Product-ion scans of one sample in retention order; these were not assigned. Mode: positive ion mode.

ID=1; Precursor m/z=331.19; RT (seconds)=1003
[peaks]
331.1864 <92>; 313.0867 <1000>; 303.1653 <51>; 299.2155 <46>; 295.0777 <182>; 287.1283 <61>;
285.1365 <269>; 274.9485 <41>; 271.0784 <68>; 269.1262 <41>; 267.0959 <67>; 256.9428 <48>;
227.2530 <46>; 203.1303 <379>

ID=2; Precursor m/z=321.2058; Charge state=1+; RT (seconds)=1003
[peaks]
304.1856 <49>; 303.1010 <1000>; 293.0702 <61>; 285.2314 <161>; 279.2792 <50>; 277.1666 <55>;
276.1886 <53>; 275.0959 <186>; 263.2353 <43>; 261.2023 <107>; 257.1017 <67>; 247.0937 <47>;
243.0941 <54>

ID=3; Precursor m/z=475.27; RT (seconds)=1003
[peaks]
458.2404 <128>; 457.7250 <62>; 457.0949 <1000>; 456.1395 <80>; 439.1114 <188>; 431.2541 <52>;
429.1616 <106>; 421.2383 <95>; 415.1383 <78>; 413.1157 <40>; 411.2449 <107>; 347.0880 <54>;
329.0670 <58>

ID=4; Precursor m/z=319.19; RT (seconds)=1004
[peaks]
301.1543 <1000>; 291.1322 <47>; 283.2509 <120>; 275.1362 <46>; 273.1927 <130>; 261.1249 <48>;
259.1046 <86>; 255.2214 <75>

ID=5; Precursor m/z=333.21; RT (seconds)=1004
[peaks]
315.1139 <1000>; 305.0786 <52>; 297.1535 <154>; 289.0956 <60>; 287.1574 <232>; 273.0320 <56>;
271.2537 <43>; 269.2484 <82>

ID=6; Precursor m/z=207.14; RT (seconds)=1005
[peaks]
190.1598 <57>; 189.0425 <398>; 178.9642 <122>; 165.0796 <1000>; 160.9876 <111>; 147.1317 <118>;
136.9141 <52>; 123.0659 <46>

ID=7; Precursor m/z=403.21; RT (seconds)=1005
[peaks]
385.0979 <1000>; 371.0550 <56>; 367.1397 <146>; 359.3026 <85>; 357.2462 <133>; 349.0291 <57>;
341.2446 <88>; 339.1796 <65>

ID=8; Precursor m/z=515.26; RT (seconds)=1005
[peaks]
498.0900 <97>; 497.1548 <1000>; 496.3613 <104>; 487.1499 <60>; 480.0028 <43>; 479.2449 <141>;
471.2116 <55>; 469.2954 <87>; 455.0562 <48>; 451.0961 <44>; 387.0610 <122>

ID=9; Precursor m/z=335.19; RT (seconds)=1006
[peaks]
317.0543 <1000>; 299.1221 <206>; 289.1096 <139>; 281.1088 <59>; 275.1794 <68>; 273.2007 <46>;
271.1443 <70>

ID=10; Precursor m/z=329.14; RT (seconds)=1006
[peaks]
312.1027 <57>; 311.0727 <1000>; 301.2158 <62>; 292.9854 <294>; 287.2003 <60>; 285.1932 <41>;
283.1357 <142>; 269.1003 <53>; 265.1356 <85>

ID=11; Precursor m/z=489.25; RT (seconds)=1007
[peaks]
472.0819 <124>; 471.1361 <1000>; 453.1966 <235>; 445.2834 <52>; 443.0804 <106>; 435.2697 <45>;
427.0701 <51>; 407.1337 <49>

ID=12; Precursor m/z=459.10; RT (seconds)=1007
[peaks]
441.1300 <1000>; 440.1710 <336>; 423.1874 <163>; 422.2898 <62>; 414.1771 <80>; 413.1253 <176>;
397.2621 <42>; 395.1439 <85>; 377.2596 <57>; 341.3336 <49>; 331.1292 <79>; 314.1484 <47>

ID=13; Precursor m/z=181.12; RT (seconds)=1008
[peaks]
166.0399 <53>; 163.0222 <1000>; 153.0085 <110>; 145.0177 <158>; 139.0390 <153>; 135.0432 <802>;
124.9421 <79>; 123.0114 <80>; 120.9805 <128>; 109.0105 <43>; 106.9368 <127>; 95.0386 <126>

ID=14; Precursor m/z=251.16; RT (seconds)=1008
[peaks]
233.0275 <1000>; 223.1102 <65>; 215.0344 <49>; 209.2051 <52>; 205.0522 <193>; 195.1607 <44>;
193.1121 <190>; 191.0856 <110>; 186.9562 <42>; 177.0619 <55>; 172.9451 <57>

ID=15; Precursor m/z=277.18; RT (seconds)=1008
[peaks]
262.0508 <47>; 259.0913 <1000>; 249.1151 <350>; 241.1873 <72>; 235.1309 <115>; 231.1361 <237>;
217.1387 <122>; 204.8715 <44>

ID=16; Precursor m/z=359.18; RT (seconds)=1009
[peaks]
341.9779 <46>; 341.0772 <1000>; 331.1847 <44>; 323.1614 <141>; 315.0429 <64>; 314.1507 <68>;
313.1460 <183>; 301.1697 <42>; 299.0026 <47>; 295.1398 <82>

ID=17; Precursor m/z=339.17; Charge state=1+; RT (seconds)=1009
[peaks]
325.1012 <224>; 324.1179 <1000>; 323.1913 <51>; 321.1543 <250>; 309.1326 <111>

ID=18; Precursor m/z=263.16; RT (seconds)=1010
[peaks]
245.8565 <48>; 245.0915 <1000>; 235.0474 <90>; 227.0865 <107>; 221.1259 <80>; 219.9932 <45>;
219.1594 <60>; 217.0232 <161>; 207.0760 <74>; 203.0255 <118>; 201.1586 <40>; 199.1575 <54>;
175.1201 <45>

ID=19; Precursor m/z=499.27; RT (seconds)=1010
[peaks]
482.0088 <87>; 481.1422 <1000>; 463.1212 <163>; 456.0079 <60>; 455.2602 <102>; 453.2741 <92>;
439.3024 <40>; 437.1493 <48>; 435.1819 <81>; 372.2808 <62>; 371.2790 <117>; 359.3298 <55>;
331.3344 <86>

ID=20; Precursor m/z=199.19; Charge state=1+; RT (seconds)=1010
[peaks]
184.0527 <79>; 181.9884 <88>; 180.9778 <1000>; 171.0187 <255>; 169.1524 <46>; 167.0393 <51>;
163.2076 <165>; 157.9038 <74>; 157.0583 <301>; 152.8970 <82>; 143.0376 <95>; 139.0453 <91>;
135.1008 <113>; 128.9917 <41>; 122.1219 <74>; 111.0578 <70>; 100.9654 <71>; 99.8714 <69>;
98.0509 <73>; 96.8726 <73>; 93.1128 <47>; 83.9854 <56>; 82.9508 <74>; 82.0478 <73>;
71.9672 <58>; 68.8786 <49>

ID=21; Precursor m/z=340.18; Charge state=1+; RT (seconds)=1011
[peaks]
325.1722 <816>; 324.1866 <1000>; 323.1092 <420>; 322.1843 <233>; 321.2174 <41>; 312.2176 <42>;
310.2276 <57>; 309.0815 <70>; 304.9457 <41>; 295.9812 <61>; 295.1803 <110>

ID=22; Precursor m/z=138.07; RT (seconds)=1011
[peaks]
121.0367 <141>; 119.9669 <588>; 110.0080 <530>; 108.9815 <80>; 96.9947 <1000>; 95.9358 <967>;
95.0706 <81>; 81.9741 <90>; 68.9841 <110>

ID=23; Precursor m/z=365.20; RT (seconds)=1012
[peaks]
348.1664 <86>; 347.0984 <1000>; 346.1341 <77>; 337.2045 <46>; 333.1664 <43>; 329.1560 <148>;
321.1648 <49>; 320.1540 <42>; 319.1603 <149>; 305.1719 <72>; 301.0049 <56>

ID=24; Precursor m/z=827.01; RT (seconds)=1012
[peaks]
809.1913 <1000>; 808.3457 <709>; 805.1346 <171>; 794.1959 <260>; 791.3923 <168>; 790.5876 <551>;
789.8606 <182>; 783.0685 <356>; 781.6823 <109>; 769.5480 <130>; 767.3206 <111>; 765.1976 <76>;
762.1159 <224>; 743.6511 <134>; 731.1196 <72>; 711.7906 <67>; 696.2834 <107>; 681.5030 <109>;
668.4644 <119>; 653.5704 <97>; 627.0641 <160>; 561.2126 <113>; 545.1987 <88>; 531.0986 <96>;
501.1943 <68>; 477.0271 <284>; 454.5361 <91>; 354.3169 <97>

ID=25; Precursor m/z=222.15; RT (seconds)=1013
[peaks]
207.1122 <121>; 204.9825 <191>; 203.9923 <1000>; 202.9418 <123>; 194.1792 <85>; 192.1071 <46>;
189.9951 <52>; 187.1623 <55>; 181.0130 <78>; 180.1633 <176>; 177.1558 <50>; 176.0534 <208>;
164.0836 <47>; 162.1195 <78>; 149.0482 <77>; 148.0708 <176>; 95.9391 <42>

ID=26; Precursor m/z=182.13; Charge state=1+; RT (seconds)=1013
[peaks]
164.0394 <1000>; 154.1095 <48>; 146.0283 <254>; 139.9813 <145>; 139.0192 <44>; 138.1352 <49>;
136.0773 <987>; 134.9482 <71>; 123.9326 <106>; 123.0160 <61>; 122.0323 <114>; 108.0557 <134>;
106.9933 <67>; 95.9760 <91>; 95.0565 <50>

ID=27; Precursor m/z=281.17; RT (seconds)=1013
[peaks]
264.0447 <73>; 263.0700 <1000>; 253.1128 <108>; 245.1833 <138>; 238.9784 <58>; 236.8640 <64>;
234.9980 <177>; 221.1510 <70>; 199.2014 <50>

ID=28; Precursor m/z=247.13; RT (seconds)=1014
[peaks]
229.0130 <1000>; 219.0849 <71>; 205.1808 <83>; 203.1082 <49>; 201.0948 <126>; 190.9738 <48>;
187.1421 <96>; 163.0100 <104>; 136.9671 <126>

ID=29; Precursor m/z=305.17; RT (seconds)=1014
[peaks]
287.1071 <1000>; 277.1658 <120>; 269.1624 <146>; 263.0900 <73>; 261.0840 <63>; 259.0588 <193>;
247.0307 <139>; 245.1657 <105>; 241.2012 <62>; 216.9816 <46>; 205.1125 <71>

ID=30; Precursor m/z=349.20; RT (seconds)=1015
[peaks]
332.1410 <40>; 331.0103 <1000>; 313.1386 <153>; 303.1161 <125>; 295.1761 <41>; 289.0705 <68>

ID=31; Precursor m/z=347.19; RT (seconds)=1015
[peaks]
329.1581 <1000>; 311.0809 <186>; 301.1199 <188>; 287.1747 <42>; 285.2171 <44>; 283.1331 <59>

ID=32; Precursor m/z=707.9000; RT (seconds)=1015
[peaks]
690.2386 <498>; 689.2144 <1000>; 688.4551 <108>; 672.3835 <140>; 671.1437 <212>; 664.3990 <140>;
663.4317 <92>; 661.2744 <55>; 659.2302 <53>; 653.2437 <62>; 645.3766 <80>; 644.3098 <76>;
639.6265 <67>; 636.4871 <73>; 632.8255 <48>; 628.0272 <79>; 594.2844 <60>; 579.0293 <127>;
491.0061 <48>; 387.2763 <47>; 384.2413 <44>

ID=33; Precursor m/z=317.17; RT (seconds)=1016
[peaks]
299.1511 <1000>; 289.0585 <83>; 285.1448 <71>; 281.1398 <123>; 275.0999 <59>; 273.1459 <52>;
271.1449 <236>; 263.0622 <42>; 259.1421 <49>; 257.1800 <82>; 255.1754 <40>; 253.1347 <57>;
243.1683 <50>; 239.0915 <49>; 215.0844 <44>; 203.1712 <40>

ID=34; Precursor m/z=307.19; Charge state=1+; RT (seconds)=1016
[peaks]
290.0046 <66>; 289.0544 <1000>; 288.1842 <59>; 279.1244 <62>; 275.0452 <50>; 271.1672 <108>;
263.1222 <56>; 261.0874 <196>; 251.1840 <50>; 247.0549 <95>; 245.1304 <48>

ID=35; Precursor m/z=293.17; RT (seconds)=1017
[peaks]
275.1309 <1000>; 265.1227 <83>; 257.1501 <143>; 249.0955 <57>; 247.1655 <240>; 233.0019 <70>;
229.2696 <54>; 220.1776 <78>; 219.1696 <158>

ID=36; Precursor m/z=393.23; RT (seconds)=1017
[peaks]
376.1535 <100>; 375.0215 <1000>; 356.9779 <156>; 349.1725 <92>; 348.3051 <48>; 347.1341 <186>;
333.0559 <66>; 331.1986 <42>; 330.3047 <49>; 329.3281 <51>; 269.2312 <44>; 265.1482 <64>

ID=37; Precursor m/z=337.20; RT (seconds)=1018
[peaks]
320.0988 <68>; 319.0795 <1000>; 305.1348 <116>; 301.1608 <198>; 293.0281 <105>; 291.1198 <159>;
288.9285 <88>; 277.0263 <73>; 273.2259 <57>; 263.1633 <48>; 235.0114 <368>; 207.1521 <58>;
151.0716 <73>

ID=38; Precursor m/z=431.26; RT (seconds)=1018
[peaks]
414.0823 <94>; 413.0901 <1000>; 395.2236 <182>; 387.1535 <44>; 385.1318 <142>; 371.2618 <312>;
367.3148 <66>

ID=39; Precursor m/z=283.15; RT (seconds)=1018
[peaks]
266.0934 <71>; 265.0658 <1000>; 264.2963 <48>; 255.2305 <113>; 251.1719 <45>; 247.2433 <185>;
241.0464 <51>; 239.1468 <71>; 237.0981 <239>; 223.0369 <836>; 205.0793 <356>; 187.0654 <54>

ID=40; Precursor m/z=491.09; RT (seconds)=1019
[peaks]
473.1266 <1000>; 472.2916 <113>; 455.1925 <136>; 454.2669 <55>; 445.1487 <122>; 431.3112 <58>;
427.0881 <70>; 327.1273 <41>

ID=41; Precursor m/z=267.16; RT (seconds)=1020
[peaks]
250.1861 <47>; 249.0805 <1000>; 239.1317 <122>; 231.1240 <152>; 225.1531 <55>; 223.2672 <50>;
221.1429 <157>; 206.9837 <105>; 203.2041 <51>; 192.9536 <42>; 189.1098 <44>; 123.1152 <92>

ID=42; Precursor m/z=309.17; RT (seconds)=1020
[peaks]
292.1232 <62>; 291.0794 <1000>; 290.3392 <79>; 281.1811 <69>; 272.9942 <251>; 263.1129 <158>;
249.1541 <94>; 245.1263 <54>; 235.1338 <41>; 209.0491 <52>

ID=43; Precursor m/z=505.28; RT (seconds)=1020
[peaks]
488.1136 <120>; 487.0885 <1000>; 469.0381 <292>; 461.1501 <68>; 459.0322 <112>; 451.2292 <123>;
445.1676 <48>; 443.0164 <55>; 441.2684 <48>; 377.1934 <54>

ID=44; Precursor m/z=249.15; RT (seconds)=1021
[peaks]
231.0715 <1000>; 221.0383 <105>; 213.0052 <91>; 207.1282 <106>; 205.1540 <55>; 203.1167 <272>;
191.0967 <86>; 189.1180 <130>; 185.0995 <52>; 175.0157 <113>; 173.1023 <45>; 161.1131 <57>

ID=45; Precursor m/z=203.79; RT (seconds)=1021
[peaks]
189.1591 <57>; 187.0577 <83>; 185.9976 <1000>; 185.0322 <319>; 176.1080 <118>; 175.1511 <160>;
173.9225 <42>; 168.0278 <329>; 161.9139 <79>; 160.9947 <199>; 159.9105 <50>; 159.0982 <85>;
157.9836 <48>; 157.0393 <70>; 148.0894 <45>; 147.0320 <103>; 143.0724 <48>; 137.9998 <70>;
125.9471 <542>

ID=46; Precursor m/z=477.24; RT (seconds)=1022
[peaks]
460.2232 <103>; 459.1022 <1000>; 458.2695 <250>; 449.2224 <47>; 441.0620 <289>; 432.2027 <50>;
431.1737 <182>; 417.2567 <53>; 415.1494 <42>; 413.2951 <103>; 395.0943 <41>; 349.3372 <45>;
337.1375 <46>

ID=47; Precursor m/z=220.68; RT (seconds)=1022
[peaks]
204.0593 <176>; 203.0145 <1000>; 202.0798 <806>; 193.0635 <263>; 192.0341 <120>; 188.0211 <43>;
185.1844 <42>; 184.0883 <58>; 179.1270 <202>; 178.1579 <85>; 177.0644 <105>; 175.0309 <218>;
174.1464 <83>; 165.1571 <96>; 164.1166 <82>; 163.1019 <80>; 162.1003 <97>; 161.1609 <105>;
160.1463 <51>; 158.0903 <48>; 149.0656 <64>; 147.0545 <53>; 146.0718 <77>; 136.9926 <86>;
134.8647 <60>; 132.9017 <45>

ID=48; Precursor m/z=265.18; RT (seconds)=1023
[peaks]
265.1797 <42>; 247.0306 <1000>; 237.0002 <43>; 229.0639 <64>; 221.0974 <40>; 219.0431 <135>;
205.0765 <593>

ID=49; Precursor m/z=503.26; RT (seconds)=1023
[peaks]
486.1015 <48>; 485.0752 <1000>; 484.3456 <44>; 467.1467 <251>; 459.2447 <79>; 457.0980 <116>;
449.1963 <100>; 443.1813 <42>; 439.1667 <89>; 375.1750 <62>

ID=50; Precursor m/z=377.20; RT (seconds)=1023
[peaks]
359.9740 <84>; 359.1035 <1000>; 358.2331 <104>; 341.1379 <229>; 332.1183 <65>; 331.0921 <159>;
315.2637 <46>; 313.3147 <45>

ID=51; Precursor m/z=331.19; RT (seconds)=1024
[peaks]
314.1548 <54>; 313.0963 <1000>; 303.1924 <77>; 299.0535 <46>; 295.1574 <191>; 288.9937 <52>;
287.1815 <121>; 285.0842 <198>; 275.0616 <45>; 271.1421 <97>; 267.1782 <85>; 253.0860 <50>;
233.1787 <55>

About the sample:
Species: Spheciospongia vesparium
MS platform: 7T LTQ FT Ultra, Thermo Fisher Scientific
Treatment: inhalant reef water
Setting: near-shore hard bottom reef
Material: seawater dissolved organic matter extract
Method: reverse phase LC, positive ESI, FT-ICR
Project: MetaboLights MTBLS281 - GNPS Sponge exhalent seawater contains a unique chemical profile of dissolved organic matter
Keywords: Coral reef sea water
